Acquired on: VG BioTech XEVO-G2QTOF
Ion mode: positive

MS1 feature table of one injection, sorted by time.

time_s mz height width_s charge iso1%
652 407.332 2.0e2 4 - -
652 319.286 1.5e2 6 - -
652 112.520 1.4e2 3 - -
652 759.575 1.8e2 5 - -
652 223.989 3.8e2 4 - -
652 121.065 2.2e2 14 - -
652 635.404 2.0e2 3 - -
652 584.614 1.8e2 2 - -
652 211.169 1.3e2 2 - -
652 608.265 1.2e2 2 - -
653 723.456 2.6e2 5 - -
653 383.257 2.6e2 2 1 33
653 570.449 2.2e2 3 - -
653 768.495 1.3e2 2 - -
653 247.247 1.2e2 7 - -
653 279.151 1.2e2 3 - -
653 553.434 2.0e2 4 - -
653 111.523 1.9e2 1 - -
653 525.223 1.8e2 2 - -
653 548.364 1.6e2 8 - -
654 411.219 2.5e2 4 - -
654 299.203 2.3e2 3 - -
654 136.023 1.9e2 8 - -
654 182.963 1.6e2 13 - -
654 593.267 1.6e2 3 - -
654 504.321 1.4e2 2 - -
654 280.264 3.4e2 6 - -
654 547.340 2.3e2 4 - -
654 612.646 2.1e2 4 - -
654 335.197 2.1e2 10 - -
654 111.118 1.9e2 8 - -
654 269.276 1.6e2 2 - -
654 782.563 1.5e2 2 - -
654 249.256 4.2e2 9 - -
654 363.305 2.4e2 8 - -
654 207.156 2.1e2 1 - -
654 615.489 1.6e2 7 - -
654 679.459 1.4e2 8 - -
654 767.515 1.4e2 12 - -
654 228.235 1.3e2 4 - -
654 153.141 1.2e2 8 - -
654 812.517 1.2e2 5 - -
654 592.377 1.2e2 6 - -
655 465.379 3.8e2 11 - -
655 299.263 2.4e2 6 - -
655 263.237 2.3e2 4 - -
655 169.087 2.2e2 3 - -
655 466.401 2.0e2 8 - -
655 394.357 1.8e2 10 - -
655 679.424 1.7e2 5 - -
655 699.403 1.4e2 9 - -
655 199.170 1.4e2 4 - -
655 279.170 1.4e2 5 - -
655 333.301 3.6e2 4 - -
655 658.516 2.5e2 9 - -
655 269.248 2.4e2 8 - -
655 483.408 2.2e2 7 - -
655 439.380 1.5e2 10 - -
656 110.019 4.1e2 10 - -
656 591.387 4.1e2 8 1 36
656 460.318 2.5e2 6 - -
656 102.132 2.4e2 2 - -
656 235.206 2.4e2 3 - -
656 282.249 2.4e2 8 - -
656 137.130 1.8e2 6 - -
656 702.545 1.6e2 8 - -
657 599.433 3.9e2 6 - -
657 299.199 3.7e2 6 - -
657 167.107 3.6e2 4 - -
657 593.288 3.1e2 7 - -
657 241.216 2.9e2 9 - -
657 352.317 2.8e2 6 - -
657 235.137 2.6e2 18 - -
657 316.198 2.5e2 10 - -
657 631.403 2.5e2 4 - -
657 237.152 2.3e2 6 - -
657 341.213 2.3e2 10 - -
657 614.496 2.0e2 14 - -
657 614.477 1.9e2 7 - -
657 621.277 1.9e2 8 - -
657 109.102 1.7e2 11 - -
657 163.040 1.6e2 11 - -
657 123.118 1.5e2 6 - -
657 649.410 1.5e2 9 - -
657 570.475 1.5e2 6 - -
657 722.510 1.4e2 5 - -
657 510.446 1.3e2 5 - -
658 391.285 3.6e2 9 - -
658 600.401 3.3e2 6 - -
658 316.204 2.9e2 7 - -
658 570.461 2.9e2 10 - -
658 163.111 2.3e2 7 - -
660 333.296 4.3e2 5 - -
660 607.294 3.6e2 14 - -
660 245.113 2.9e2 6 - -
660 594.277 2.4e2 6 - -
660 124.086 2.4e2 7 - -
660 335.192 2.2e2 5 - -
660 466.416 2.2e2 7 - -
660 169.084 2.0e2 8 - -
660 679.432 1.8e2 8 - -
660 811.513 1.5e2 6 - -
660 321.216 1.5e2 7 - -
660 556.441 1.4e2 9 - -
660 114.092 1.2e2 14 - -
660 112.015 3.6e2 7 - -
660 279.160 2.8e2 8 - -
660 343.226 2.3e2 12 - -
660 451.284 2.2e2 3 - -
660 102.072 1.7e2 9 - -
660 527.439 1.5e2 8 - -
661 616.420 3.4e2 4 - -
661 525.209 2.4e2 12 - -
661 142.096 2.3e2 16 - -
661 191.958 2.2e2 8 - -
661 767.484 1.4e2 9 - -
661 567.335 1.4e2 6 - -
662 587.340 1.9e2 13 - -
662 608.271 1.8e2 7 - -
662 151.095 1.8e2 9 - -
662 351.190 1.7e2 5 - -
662 182.987 1.5e2 5 - -
662 634.453 1.2e2 8 - -
663 315.250 3.8e2 7 - -
663 563.194 3.6e2 3 - -
663 268.082 2.8e2 13 - -
663 599.417 2.4e2 5 - -
663 254.155 2.3e2 18 - -
663 723.476 2.0e2 10 - -
663 525.233 4.2e2 16 - -
663 356.354 4.0e2 6 1 38
663 251.185 3.7e2 10 - -
663 187.124 2.5e2 11 - -
663 289.180 2.5e2 8 - -
663 591.403 2.3e2 7 - -
663 367.190 1.7e2 7 - -
664 611.312 3.6e2 6 - -
664 289.144 3.0e2 9 - -
664 295.215 1.9e2 7 - -
664 590.388 1.7e2 5 - -
664 377.334 1.4e2 6 - -
664 608.306 1.4e2 5 - -
664 616.388 1.4e2 4 - -
664 610.274 1.3e2 5 - -
665 609.286 3.1e2 8 - -
665 354.416 3.1e2 6 - -
665 469.263 2.5e2 10 - -
665 309.222 2.4e2 9 - -
665 158.154 2.2e2 14 - -
665 527.233 2.1e2 6 - -
665 635.408 1.5e2 7 - -
665 710.200 1.5e2 6 - -
665 282.249 1.5e2 8 - -
665 284.272 1.4e2 9 - -
665 723.454 1.3e2 7 - -
665 355.413 1.3e2 9 - -
666 591.393 2.9e2 7 - -
666 236.149 1.9e2 9 - -
666 102.077 1.5e2 8 - -
668 112.086 2.7e2 16 - -
668 283.169 2.0e2 10 - -
668 608.294 1.8e2 7 - -
668 503.334 1.7e2 7 - -
668 226.179 1.6e2 15 - -
668 177.055 1.5e2 3 - -
668 202.177 1.4e2 10 - -
668 284.907 1.2e2 7 - -
668 609.265 3.7e2 8 - -
668 279.092 2.6e2 6 - -
668 279.236 2.4e2 5 - -
668 60.045 1.2e2 8 - -
669 136.022 2.9e2 11 - -
669 504.290 1.6e2 3 - -
669 611.328 1.4e2 8 - -
669 587.315 1.3e2 6 - -
670 169.087 3.4e2 11 - -
670 88.075 1.7e2 15 - -
670 869.561 1.7e2 5 - -
670 811.529 1.6e2 6 - -
670 367.183 1.3e2 4 - -
670 637.263 4.0e2 4 - -
670 391.279 2.0e2 6 - -
670 189.964 1.3e2 11 - -
670 397.167 1.3e2 8 - -
671 153.137 4.2e2 14 - -
671 693.464 2.9e2 3 - -
671 641.255 1.9e2 3 - -
671 628.500 1.2e2 7 - -
672 207.155 3.5e2 10 - -
672 589.238 3.4e2 7 - -
672 607.287 2.6e2 7 - -
672 532.323 2.5e2 6 - -
672 632.224 2.2e2 7 - -
672 240.158 2.0e2 17 - -
672 151.099 1.3e2 7 - -
672 591.256 3.9e2 6 - -
672 391.289 3.0e2 7 - -
672 240.162 2.4e2 11 - -
672 225.169 2.0e2 6 - -
672 202.182 1.5e2 11 - -
